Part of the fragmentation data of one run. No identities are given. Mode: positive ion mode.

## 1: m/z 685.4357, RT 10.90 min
m/z = 123.0417 y = 85
m/z = 137.0586 y = 44
m/z = 179.0677 y = 29
m/z = 181.0849 y = 73
m/z = 193.0847 y = 43
m/z = 195.0972 y = 45
m/z = 197.0790 y = 47
m/z = 209.0790 y = 30
m/z = 211.0941 y = 22
m/z = 221.1151 y = 22
m/z = 223.0948 y = 21
m/z = 237.1109 y = 42
m/z = 253.1070 y = 29
m/z = 255.1205 y = 41
m/z = 267.1193 y = 31
m/z = 293.1366 y = 24
m/z = 295.1526 y = 44
m/z = 311.1457 y = 39
m/z = 323.1481 y = 24
m/z = 325.1652 y = 25
m/z = 327.1384 y = 23
m/z = 329.1567 y = 50
m/z = 341.1522 y = 20
m/z = 367.1735 y = 20
m/z = 369.1895 y = 37
m/z = 381.1897 y = 25
m/z = 385.1818 y = 31
m/z = 685.4367 y = 999

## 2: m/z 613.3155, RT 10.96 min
m/z = 123.0421 y = 999
m/z = 137.0574 y = 663
m/z = 177.0902 y = 463
m/z = 181.0830 y = 941
m/z = 183.0617 y = 272
m/z = 193.0838 y = 342
m/z = 195.0985 y = 570
m/z = 197.0795 y = 851
m/z = 207.1002 y = 260
m/z = 209.0783 y = 393
m/z = 223.0938 y = 438
m/z = 237.1097 y = 783
m/z = 239.1230 y = 326
m/z = 251.1228 y = 503
m/z = 253.1065 y = 459
m/z = 255.1203 y = 718
m/z = 293.1345 y = 273
m/z = 295.1506 y = 639
m/z = 309.1328 y = 413
m/z = 309.1652 y = 383
m/z = 311.1511 y = 462
m/z = 313.1604 y = 353
m/z = 329.1568 y = 693
m/z = 341.1550 y = 279
m/z = 369.1883 y = 331
m/z = 611.3062 y = 376
m/z = 611.3477 y = 345
m/z = 613.3223 y = 452

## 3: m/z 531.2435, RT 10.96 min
m/z = 123.0417 y = 999
m/z = 137.0571 y = 599
m/z = 138.0645 y = 172
m/z = 165.0513 y = 195
m/z = 179.0665 y = 311
m/z = 181.0849 y = 421
m/z = 193.0833 y = 345
m/z = 195.0988 y = 368
m/z = 197.0801 y = 536
m/z = 209.0806 y = 379
m/z = 211.0946 y = 364
m/z = 221.1161 y = 160
m/z = 223.0965 y = 225
m/z = 237.1088 y = 342
m/z = 239.0854 y = 160
m/z = 239.1236 y = 245
m/z = 251.1265 y = 226
m/z = 253.1053 y = 215
m/z = 255.1190 y = 691
m/z = 267.1201 y = 216
m/z = 269.1365 y = 240
m/z = 295.1534 y = 199
m/z = 311.1508 y = 164
m/z = 325.1655 y = 221
m/z = 529.2622 y = 180
m/z = 529.3370 y = 155
m/z = 529.3784 y = 163
m/z = 529.4201 y = 218

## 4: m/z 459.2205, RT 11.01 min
m/z = 121.0621 y = 181
m/z = 123.0425 y = 999
m/z = 137.0572 y = 557
m/z = 138.0655 y = 148
m/z = 165.0527 y = 181
m/z = 179.0680 y = 217
m/z = 179.1037 y = 117
m/z = 181.0830 y = 434
m/z = 183.0617 y = 436
m/z = 193.0829 y = 152
m/z = 195.0997 y = 265
m/z = 197.0791 y = 380
m/z = 209.0789 y = 114
m/z = 211.0925 y = 178
m/z = 221.1171 y = 103
m/z = 223.0942 y = 145
m/z = 235.1293 y = 116
m/z = 237.1086 y = 141
m/z = 251.1272 y = 163
m/z = 253.1426 y = 145
m/z = 255.1199 y = 594
m/z = 269.1362 y = 359
m/z = 270.1411 y = 110
m/z = 325.1631 y = 168
m/z = 329.1584 y = 287
m/z = 403.2821 y = 157
m/z = 457.2443 y = 162
m/z = 459.2201 y = 138

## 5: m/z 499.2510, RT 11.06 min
m/z = 121.0649 y = 178
m/z = 123.0421 y = 999
m/z = 137.0582 y = 407
m/z = 163.0723 y = 168
m/z = 165.0517 y = 165
m/z = 177.0899 y = 231
m/z = 179.0695 y = 341
m/z = 179.1032 y = 183
m/z = 181.0835 y = 625
m/z = 183.0637 y = 334
m/z = 193.0808 y = 194
m/z = 195.1008 y = 375
m/z = 197.0775 y = 267
m/z = 209.0782 y = 187
m/z = 221.1177 y = 173
m/z = 223.0948 y = 234
m/z = 235.1308 y = 263
m/z = 237.1093 y = 742
m/z = 251.1229 y = 325
m/z = 253.1030 y = 174
m/z = 255.1196 y = 434
m/z = 295.1540 y = 384
m/z = 309.1660 y = 210
m/z = 311.1493 y = 164
m/z = 367.1707 y = 155
m/z = 369.1904 y = 199
m/z = 497.2708 y = 260
m/z = 499.2520 y = 245

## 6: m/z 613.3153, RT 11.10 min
m/z = 123.0423 y = 999
m/z = 137.0573 y = 675
m/z = 177.0893 y = 270
m/z = 179.0684 y = 270
m/z = 179.1052 y = 279
m/z = 181.0830 y = 835
m/z = 183.0642 y = 314
m/z = 195.0999 y = 564
m/z = 197.0779 y = 619
m/z = 209.0782 y = 406
m/z = 223.0931 y = 265
m/z = 235.1302 y = 495
m/z = 237.1090 y = 720
m/z = 251.1278 y = 309
m/z = 253.1041 y = 303
m/z = 255.1211 y = 407
m/z = 267.1197 y = 268
m/z = 293.1362 y = 312
m/z = 295.1513 y = 489
m/z = 309.1677 y = 297
m/z = 311.1463 y = 666
m/z = 313.1591 y = 372
m/z = 327.1411 y = 276
m/z = 329.1577 y = 585
m/z = 341.1555 y = 316
m/z = 367.1706 y = 266
m/z = 611.3054 y = 312
m/z = 613.3168 y = 341

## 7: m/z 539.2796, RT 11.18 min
m/z = 123.0420 y = 208
m/z = 137.0582 y = 107
m/z = 177.0884 y = 75
m/z = 179.0694 y = 99
m/z = 181.0836 y = 161
m/z = 193.0831 y = 78
m/z = 195.0997 y = 75
m/z = 197.0778 y = 57
m/z = 209.0793 y = 120
m/z = 223.0934 y = 105
m/z = 235.1300 y = 82
m/z = 237.1104 y = 180
m/z = 251.1259 y = 77
m/z = 255.1208 y = 62
m/z = 267.1214 y = 77
m/z = 277.1416 y = 62
m/z = 281.2964 y = 166
m/z = 282.2802 y = 999
m/z = 283.2824 y = 195
m/z = 293.1371 y = 79
m/z = 295.1512 y = 114
m/z = 299.3065 y = 208
m/z = 300.3080 y = 62
m/z = 307.1513 y = 58
m/z = 309.1667 y = 59
m/z = 537.2671 y = 64
m/z = 537.2994 y = 61
m/z = 539.2805 y = 93

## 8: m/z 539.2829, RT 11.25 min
m/z = 121.0632 y = 26
m/z = 123.0414 y = 84
m/z = 137.0580 y = 45
m/z = 163.0733 y = 38
m/z = 177.0888 y = 27
m/z = 179.0685 y = 42
m/z = 181.0833 y = 65
m/z = 193.0840 y = 44
m/z = 195.0989 y = 41
m/z = 197.0764 y = 36
m/z = 209.0783 y = 39
m/z = 211.0938 y = 27
m/z = 223.0928 y = 40
m/z = 235.1307 y = 58
m/z = 237.1086 y = 60
m/z = 253.1069 y = 26
m/z = 267.1195 y = 31
m/z = 279.1213 y = 26
m/z = 281.2950 y = 152
m/z = 282.2799 y = 999
m/z = 283.2835 y = 156
m/z = 293.1374 y = 31
m/z = 295.1516 y = 66
m/z = 299.3046 y = 160
m/z = 300.3115 y = 34
m/z = 307.1513 y = 28
m/z = 537.2952 y = 28
m/z = 539.2815 y = 52

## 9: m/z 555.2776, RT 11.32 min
m/z = 121.0622 y = 233
m/z = 123.0417 y = 912
m/z = 137.0584 y = 264
m/z = 163.0734 y = 214
m/z = 177.0864 y = 295
m/z = 179.0687 y = 337
m/z = 179.1044 y = 283
m/z = 181.0842 y = 999
m/z = 183.0631 y = 251
m/z = 193.0839 y = 373
m/z = 195.0992 y = 490
m/z = 197.0773 y = 440
m/z = 209.0788 y = 305
m/z = 221.1159 y = 234
m/z = 223.0951 y = 211
m/z = 235.1330 y = 273
m/z = 237.1100 y = 407
m/z = 251.1280 y = 292
m/z = 253.1047 y = 310
m/z = 255.1210 y = 298
m/z = 267.1196 y = 224
m/z = 293.1358 y = 282
m/z = 295.1507 y = 386
m/z = 309.1320 y = 236
m/z = 309.1646 y = 272
m/z = 311.1471 y = 302
m/z = 553.2934 y = 286
m/z = 555.2720 y = 311

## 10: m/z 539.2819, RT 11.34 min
m/z = 123.0418 y = 595
m/z = 137.0573 y = 208
m/z = 163.0731 y = 135
m/z = 177.0879 y = 153
m/z = 181.0839 y = 376
m/z = 193.0847 y = 164
m/z = 195.0986 y = 302
m/z = 197.0793 y = 174
m/z = 209.0781 y = 154
m/z = 211.0938 y = 120
m/z = 221.1146 y = 145
m/z = 223.0936 y = 214
m/z = 235.1304 y = 168
m/z = 237.1112 y = 432
m/z = 251.1244 y = 228
m/z = 279.1564 y = 115
m/z = 281.1403 y = 130
m/z = 281.2963 y = 174
m/z = 282.2795 y = 999
m/z = 283.2818 y = 248
m/z = 293.1349 y = 193
m/z = 295.1510 y = 317
m/z = 299.3066 y = 198
m/z = 309.1670 y = 134
m/z = 311.1466 y = 147
m/z = 351.1797 y = 132
m/z = 537.2704 y = 194
m/z = 537.3333 y = 149

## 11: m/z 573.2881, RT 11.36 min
m/z = 123.0412 y = 999
m/z = 137.0576 y = 410
m/z = 165.0510 y = 187
m/z = 179.0667 y = 228
m/z = 181.0831 y = 800
m/z = 195.0983 y = 517
m/z = 197.0789 y = 600
m/z = 209.0780 y = 271
m/z = 211.0939 y = 222
m/z = 221.1125 y = 259
m/z = 223.0937 y = 230
m/z = 235.1313 y = 212
m/z = 237.1089 y = 400
m/z = 239.0901 y = 244
m/z = 251.1266 y = 330
m/z = 253.1033 y = 221
m/z = 253.1411 y = 195
m/z = 255.1184 y = 435
m/z = 267.1202 y = 235
m/z = 283.1160 y = 222
m/z = 295.1512 y = 386
m/z = 311.1464 y = 258
m/z = 313.1609 y = 272
m/z = 323.1438 y = 186
m/z = 329.1573 y = 475
m/z = 369.1913 y = 205
m/z = 571.3038 y = 207
m/z = 573.2889 y = 253

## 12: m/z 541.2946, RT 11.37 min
m/z = 121.0622 y = 249
m/z = 123.0426 y = 957
m/z = 137.0556 y = 442
m/z = 179.0684 y = 343
m/z = 179.1042 y = 243
m/z = 181.0838 y = 999
m/z = 193.0822 y = 398
m/z = 195.0991 y = 482
m/z = 197.0790 y = 316
m/z = 209.0777 y = 380
m/z = 221.1137 y = 202
m/z = 223.0956 y = 353
m/z = 237.1109 y = 760
m/z = 237.1454 y = 230
m/z = 251.1247 y = 222
m/z = 253.1412 y = 281
m/z = 255.1221 y = 258
m/z = 267.1176 y = 207
m/z = 277.1424 y = 213
m/z = 279.1227 y = 240
m/z = 281.1363 y = 244
m/z = 282.2815 y = 339
m/z = 283.2849 y = 285
m/z = 293.1345 y = 209
m/z = 295.1158 y = 248
m/z = 295.1504 y = 563
m/z = 539.2911 y = 321
m/z = 541.2983 y = 462

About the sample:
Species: Ceratotherium simum simum
MS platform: maXis
Preparation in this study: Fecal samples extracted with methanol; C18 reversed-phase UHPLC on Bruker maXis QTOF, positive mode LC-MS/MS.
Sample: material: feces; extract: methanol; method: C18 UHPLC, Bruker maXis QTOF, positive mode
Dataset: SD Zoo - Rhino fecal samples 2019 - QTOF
